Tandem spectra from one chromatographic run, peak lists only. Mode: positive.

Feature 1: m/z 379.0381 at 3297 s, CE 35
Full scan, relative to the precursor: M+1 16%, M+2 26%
309.9821:34 310.9731:100

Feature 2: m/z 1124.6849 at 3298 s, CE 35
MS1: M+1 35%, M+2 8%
863.5974:1 864.5089:2 898.5043:2 899.5883:2 994.5934:5 995.6514:7 1037.6176:2 1038.6252:4 1065.7899:93 1066.6738:100 1095.7153:2 1096.6616:4 1105.6978:18 1106.6727:28

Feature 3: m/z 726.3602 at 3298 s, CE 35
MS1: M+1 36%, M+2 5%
283.1665:12 484.7122:13 485.7504:16 497.5724:13 539.5293:15 596.3607:100 608.6420:21 609.3370:81 612.9850:29 613.6085:35 623.8645:15 680.2150:16 707.7158:17 708.3307:79

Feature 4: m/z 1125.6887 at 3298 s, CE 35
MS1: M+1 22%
864.5643:2 899.6285:1 994.8024:2 995.6012:6 996.5793:4 1038.6056:3 1039.5995:2 1062.7271:1 1066.5776:100 1067.6440:51 1096.6455:4 1097.6104:2 1106.6512:22 1107.6633:15

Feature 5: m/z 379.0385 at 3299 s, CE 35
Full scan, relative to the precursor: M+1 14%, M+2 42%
309.9821:33 311.0138:100

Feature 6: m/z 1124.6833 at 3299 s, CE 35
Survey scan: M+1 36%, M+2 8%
863.5320:2 898.5823:2 899.7252:2 994.6229:7 995.6146:7 1037.6379:3 1038.7726:5 1062.7572:2 1065.6360:90 1066.6309:100 1095.6086:3 1096.7506:3 1105.7114:20 1106.6875:24

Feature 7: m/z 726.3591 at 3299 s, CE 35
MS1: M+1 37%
331.2749:7 469.3120:8 483.2731:7 563.3464:6 565.5572:11 596.4881:48 597.3860:9 608.2759:10 609.2990:43 613.6111:23 622.7503:6 706.7878:8 708.1799:100 709.3112:14

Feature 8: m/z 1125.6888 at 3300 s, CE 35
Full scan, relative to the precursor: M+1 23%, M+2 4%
864.5739:2 865.5421:1 899.5078:1 995.6163:7 996.6774:4 1038.7832:3 1039.7549:3 1062.7081:1 1066.5875:100 1067.6194:66 1096.6699:4 1097.7329:2 1106.6584:22 1107.6594:18

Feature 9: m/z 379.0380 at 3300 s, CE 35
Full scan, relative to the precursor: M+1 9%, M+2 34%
309.9865:30 310.9647:100

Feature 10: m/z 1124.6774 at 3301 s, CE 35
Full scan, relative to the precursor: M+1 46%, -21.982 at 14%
863.4886:2 864.5188:2 898.6466:2 948.6704:2 994.6814:8 995.7242:8 1037.7434:3 1038.7544:3 1065.6847:99 1066.6521:100 1095.7241:4 1096.7313:3 1105.6527:22 1106.6501:27

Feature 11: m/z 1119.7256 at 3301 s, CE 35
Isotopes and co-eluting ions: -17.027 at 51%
675.9043:12 854.7521:24 901.1509:12 910.7145:23 987.1946:46 1091.7555:81 1104.1052:100

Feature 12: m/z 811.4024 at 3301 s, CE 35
456.4640:3 666.1417:21 680.0921:64 681.0027:16 722.6817:16 723.6342:5 728.0726:5 736.3463:63 737.0251:100 737.9957:4 788.1539:24 789.0340:6 793.5894:14 801.7703:9

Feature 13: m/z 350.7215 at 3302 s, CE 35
156.1282:9 198.1885:10 231.1307:16 232.8214:15 252.2439:11 254.1092:11 277.0652:15 284.1887:13 307.9506:11 317.1373:13 320.1808:13 322.3589:24 323.3475:28 332.2274:100

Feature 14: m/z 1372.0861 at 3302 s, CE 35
602.3110:100

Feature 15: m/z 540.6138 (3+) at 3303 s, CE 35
287.3214:2 462.2714:3 491.2684:10 492.3489:6 495.4486:2 509.3488:5 532.1738:2 555.4264:6 680.5181:4 727.7983:7 736.6323:100 808.8117:3 1066.4309:3 1222.8170:3

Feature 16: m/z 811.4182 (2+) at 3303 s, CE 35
666.1635:12 680.1008:49 680.9907:10 722.3917:6 723.1285:9 736.6236:100 737.4140:20 788.2592:17 793.7426:7 1065.5601:6 1066.5358:6 1164.5931:16 1165.5414:13 1222.5691:6

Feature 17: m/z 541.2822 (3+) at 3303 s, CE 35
405.2101:2 474.6924:2 491.1075:6 491.7204:12 497.6366:3 498.2651:2 509.7689:11 525.1237:3 525.8371:9 582.6919:3 679.8319:5 680.5421:6 736.2682:60 736.9071:100

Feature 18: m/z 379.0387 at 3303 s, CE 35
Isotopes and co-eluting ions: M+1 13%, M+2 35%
309.9357:30 310.9763:100

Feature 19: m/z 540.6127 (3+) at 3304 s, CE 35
271.1441:3 407.2957:3 411.9108:3 426.8046:3 440.3945:4 458.2648:9 489.1989:11 491.5883:15 509.4594:20 524.4838:11 525.4509:10 736.4969:100 1221.7101:8 1281.8561:3

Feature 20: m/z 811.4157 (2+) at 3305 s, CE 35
666.1860:12 680.1652:50 680.8955:11 722.7377:14 736.6381:100 737.3691:16 788.2632:18 788.9009:7 793.3116:6 1065.5029:6 1066.4528:6 1164.4744:11 1165.5576:13 1221.6168:6

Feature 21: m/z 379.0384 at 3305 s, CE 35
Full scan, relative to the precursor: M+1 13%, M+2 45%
310.0074:31 310.9897:100

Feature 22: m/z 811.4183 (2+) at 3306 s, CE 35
666.3719:14 680.1894:54 680.9643:14 722.8012:13 736.7919:100 737.5235:27 788.3329:19 793.3097:6 794.0752:7 1066.5055:7 1164.5920:10 1165.6038:19 1166.6274:6 1222.6207:7

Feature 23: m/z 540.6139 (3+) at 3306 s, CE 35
380.3221:33 441.5403:30 456.2168:15 481.7257:29 492.0056:34 496.5266:13 513.0154:29 519.2286:45 522.6022:48 582.9474:18 736.5409:100 808.4199:12 994.6409:9 1221.4290:11

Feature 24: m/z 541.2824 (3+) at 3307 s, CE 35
404.9755:2 474.7006:2 484.0307:2 491.5450:15 498.0049:7 509.4048:2 510.0744:14 519.8743:1 525.9235:7 583.2032:2 626.2940:2 680.3387:4 736.2986:33 736.9246:100

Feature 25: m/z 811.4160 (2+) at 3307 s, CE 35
666.1181:13 679.7975:24 680.4850:32 722.7166:12 736.6207:100 737.5372:14 788.1614:16 793.2488:9 794.0292:5 801.9447:5 1065.4836:8 1164.5148:14 1165.5712:11 1222.5865:5

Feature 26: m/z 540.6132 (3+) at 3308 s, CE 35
308.2833:8 407.0459:40 462.2822:5 512.5299:22 568.7035:100 649.6568:21 727.9239:24

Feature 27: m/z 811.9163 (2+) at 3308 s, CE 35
666.3539:13 680.2459:47 681.0128:23 722.8408:12 736.7693:100 737.5098:47 788.3932:18 789.0554:12 793.6600:9 1066.5219:7 1164.6348:10 1165.5812:19 1166.5389:9 1222.6294:8

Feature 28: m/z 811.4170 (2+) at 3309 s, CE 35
666.1599:12 679.8310:22 680.5139:31 722.7021:11 736.6643:100 737.4549:19 788.2584:20 793.6548:10 1065.5371:6 1066.5564:5 1164.5601:13 1165.5404:12 1221.6846:7 1222.6360:5

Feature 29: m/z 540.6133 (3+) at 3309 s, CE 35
269.2873:3 363.0852:3 406.7053:3 426.2931:3 439.2302:7 466.2610:7 483.1038:13 491.2892:25 511.4713:2 519.4054:6 728.9699:4 736.6161:100 749.5479:4 1136.7067:14

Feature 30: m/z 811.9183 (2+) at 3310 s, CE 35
666.4910:13 680.2396:34 681.0342:16 722.8631:9 736.9888:100 738.0037:8 788.3455:11 789.0903:8 802.2208:6 1066.4800:5 1164.5854:6 1165.6266:14 1166.5829:6 1222.5945:6

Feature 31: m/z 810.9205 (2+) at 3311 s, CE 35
666.0419:17 680.0782:57 722.3762:9 723.2767:8 727.6285:5 736.5615:100 737.4169:13 788.0367:23 793.6432:7 1065.4756:10 1164.5891:16 1165.6370:9 1221.6079:6 1222.6113:6

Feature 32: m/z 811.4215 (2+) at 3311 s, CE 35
666.5811:13 680.0918:62 680.9791:14 722.4868:7 723.1663:9 736.3495:59 737.1312:100 788.0967:23 789.0159:8 793.6348:9 1065.4971:10 1164.5769:18 1165.5934:16 1221.5524:8

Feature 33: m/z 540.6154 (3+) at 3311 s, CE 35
233.1090:50 308.2551:12 413.1052:44 458.4910:22 489.8307:10 497.5960:72 519.1761:51 522.4473:65 642.5038:9 680.1911:100 736.1427:42

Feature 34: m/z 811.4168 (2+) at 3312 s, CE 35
666.1790:16 680.3278:65 723.0544:16 728.0710:6 736.7729:100 737.4977:34 788.5607:28 793.6000:7 802.1047:5 1066.5502:7 1164.5120:12 1165.5570:17 1166.5742:8 1222.6643:10

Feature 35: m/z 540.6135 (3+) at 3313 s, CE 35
250.4398:11 294.3367:34 381.2355:56 468.9587:14 485.8585:72 512.2773:47 523.3721:8 671.7740:88 736.5938:100 863.7064:23

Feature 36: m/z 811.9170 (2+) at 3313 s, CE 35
666.6014:10 680.2582:42 681.0416:19 722.8401:9 736.4375:21 737.0797:100 738.0129:8 788.5264:24 793.8035:9 1066.5066:8 1164.5542:7 1165.5884:17 1166.6053:6 1222.5918:6

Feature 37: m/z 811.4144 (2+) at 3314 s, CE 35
666.1429:12 680.1131:53 681.0582:12 722.6746:11 736.6033:100 737.4850:22 788.1308:17 793.2001:6 794.1329:6 801.7702:6 1065.4987:7 1164.5967:15 1165.6022:12 1221.6239:7

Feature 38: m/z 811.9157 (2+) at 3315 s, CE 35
666.3209:11 680.3272:46 681.0642:13 722.8932:11 736.8648:100 737.5853:32 788.3448:16 789.0776:8 793.6273:9 802.2195:7 1066.4834:7 1164.5824:7 1165.6254:18 1222.5973:9

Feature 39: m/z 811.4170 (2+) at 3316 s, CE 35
666.3786:21 680.2430:49 681.0785:19 722.8986:18 728.0901:7 736.7414:100 737.4751:37 788.4213:22 793.8295:9 802.0878:8 1164.5480:8 1165.5210:27 1166.5935:6 1222.5979:10

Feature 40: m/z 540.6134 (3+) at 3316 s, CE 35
238.3950:40 393.8214:49 405.1185:29 441.3772:49 462.7532:100 473.4457:45 489.1776:74 494.2800:25 512.5181:20 513.2619:65 554.3046:23 555.2230:74 642.3973:46 808.4326:23

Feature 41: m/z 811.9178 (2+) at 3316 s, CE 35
666.5302:14 680.2857:50 681.0447:21 722.8386:15 736.8016:100 737.4885:51 788.6080:32 794.0739:11 802.2512:10 1066.5527:8 1164.6272:9 1165.5951:17 1166.5791:10 1222.5598:10

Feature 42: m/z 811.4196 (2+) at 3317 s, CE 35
666.5385:10 680.1984:58 681.0961:9 722.8178:12 728.0565:6 736.3454:36 737.0629:100 788.2463:20 789.0457:9 793.8351:7 1066.5331:6 1164.5986:14 1165.6096:16 1222.6382:7

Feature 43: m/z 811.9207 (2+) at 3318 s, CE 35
666.5526:13 680.2689:42 681.0327:19 722.8831:11 736.8762:100 737.5428:31 788.5605:23 793.6195:8 802.2635:8 1066.5359:8 1164.5625:6 1165.5420:18 1166.5237:7 1222.5698:7

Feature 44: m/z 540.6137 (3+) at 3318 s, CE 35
426.3101:37 458.5642:31 466.9841:63 482.8704:50 489.3547:100 490.1945:60 512.2923:63 518.9900:80 519.7454:39 524.5800:35 648.9058:38 680.4421:79 736.6065:58 1136.8220:41

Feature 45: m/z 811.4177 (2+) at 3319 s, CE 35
666.1619:9 680.2252:53 681.0366:11 722.7588:10 723.5029:6 728.2043:5 736.7119:100 737.3808:19 788.5201:20 793.9785:7 1066.4500:7 1164.5874:12 1165.5975:13 1166.6641:6

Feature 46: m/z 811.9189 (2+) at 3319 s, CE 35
666.5637:10 680.2623:36 681.0408:15 722.8598:8 736.9955:100 788.3197:13 789.0919:8 793.6876:8 802.2083:8 1066.4043:5 1164.6523:7 1165.5725:13 1166.6064:6 1222.6554:5

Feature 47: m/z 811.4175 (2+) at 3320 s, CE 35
666.1666:10 680.2339:48 681.1533:9 722.7460:10 723.4167:5 736.8976:100 788.2225:13 788.8945:9 793.6443:7 1065.6047:4 1066.6418:7 1164.5505:10 1165.5803:12 1222.6335:8

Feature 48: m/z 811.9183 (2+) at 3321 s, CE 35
666.3041:15 680.2428:53 681.0267:24 723.0689:17 728.6846:7 736.7989:100 737.4943:52 788.5986:25 793.7283:10 1066.4983:9 1164.5370:8 1165.5667:20 1166.5513:10 1222.5356:8

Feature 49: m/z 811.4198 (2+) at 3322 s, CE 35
666.1158:15 680.1113:67 680.9807:13 723.0566:15 728.1089:9 736.3406:64 737.0089:100 788.1719:25 793.9546:9 1065.5027:9 1066.5144:8 1164.5964:22 1165.5813:17 1221.5369:8

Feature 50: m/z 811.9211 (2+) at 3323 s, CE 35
666.6021:11 680.2347:47 680.9705:29 722.7980:12 723.5364:8 736.8052:100 737.5229:61 788.6354:25 794.1147:11 802.1599:9 1164.6569:9 1165.6066:20 1166.5681:10 1222.6337:7

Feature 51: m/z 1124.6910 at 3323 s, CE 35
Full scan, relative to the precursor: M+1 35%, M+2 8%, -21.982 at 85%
863.5867:2 864.5228:2 898.6769:2 994.6187:6 995.6204:6 1037.7256:3 1038.6915:3 1062.7761:2 1065.6935:79 1066.6586:100 1095.6432:3 1096.6968:4 1105.6426:18 1106.6244:24

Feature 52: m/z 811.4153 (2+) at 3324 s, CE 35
666.0656:23 680.0858:78 680.9625:19 722.4036:12 723.1335:15 727.6745:10 736.3544:95 737.0638:100 788.1096:27 793.0956:9 1065.4246:12 1164.6056:26 1165.5439:22 1221.5645:12

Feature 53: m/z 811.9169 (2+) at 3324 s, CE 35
666.2745:9 680.5046:44 722.8674:6 723.6579:5 737.0276:100 737.8777:7 788.4062:12 789.1296:7 793.7136:6 802.2317:5 1066.5740:5 1164.5698:6 1165.5740:13 1166.6003:5

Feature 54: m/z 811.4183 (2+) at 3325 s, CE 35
666.1448:12 680.0878:50 681.0010:8 722.3250:6 723.1359:8 736.6172:100 737.4793:18 787.9053:10 788.6125:15 793.2337:6 801.7485:6 1065.5138:7 1164.5603:16 1165.5947:13

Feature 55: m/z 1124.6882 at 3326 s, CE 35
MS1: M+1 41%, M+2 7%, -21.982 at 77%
863.5571:2 864.4352:2 898.5273:2 994.5632:7 995.6652:7 1037.6670:3 1038.6172:4 1062.6490:1 1065.6460:97 1066.6477:100 1095.6257:3 1096.6115:4 1105.6334:23 1106.6260:25

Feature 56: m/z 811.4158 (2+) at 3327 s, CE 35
666.2375:12 679.8420:20 680.5209:45 722.7492:15 736.3108:34 737.0414:100 788.1683:19 788.9389:8 793.2481:8 794.0790:7 1164.5581:13 1165.6001:18 1166.5428:8 1222.6265:7

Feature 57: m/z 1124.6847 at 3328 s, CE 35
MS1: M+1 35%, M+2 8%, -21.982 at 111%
863.5505:3 864.6488:2 898.5164:2 994.5502:7 995.6841:6 1037.6525:3 1038.6570:3 1061.7048:1 1065.6807:100 1066.6382:91 1095.6055:3 1096.7725:4 1105.7111:24 1106.6682:22

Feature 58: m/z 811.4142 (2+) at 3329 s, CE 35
666.0616:12 680.1216:42 680.9498:9 722.7269:11 727.8809:6 736.6331:100 737.4103:18 788.2751:20 793.8549:8 801.9788:7 1065.4761:7 1164.5787:12 1165.5793:11 1222.5936:5

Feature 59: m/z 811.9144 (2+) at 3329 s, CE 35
666.5930:14 680.2784:49 681.0439:21 723.0671:18 736.8029:100 737.5280:47 788.4125:20 789.0886:10 793.7910:11 1066.4780:8 1164.5580:8 1165.5978:21 1166.5958:8 1222.5845:8

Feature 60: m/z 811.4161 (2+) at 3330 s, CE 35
666.1661:12 666.9993:5 680.1732:44 680.8925:16 722.7695:13 736.7507:100 737.4830:33 788.5350:24 793.8875:5 1065.7070:8 1066.6182:8 1164.6394:11 1165.5548:16 1222.6681:8

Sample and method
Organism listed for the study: Brassica oleracea var. capitata
Instrument: LTQ-FT (Thermo Fisher Scientific)
Run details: tissue: leaf; organism: Brassica oleracea var. capitata; cultivar: Kanpachi
Dataset: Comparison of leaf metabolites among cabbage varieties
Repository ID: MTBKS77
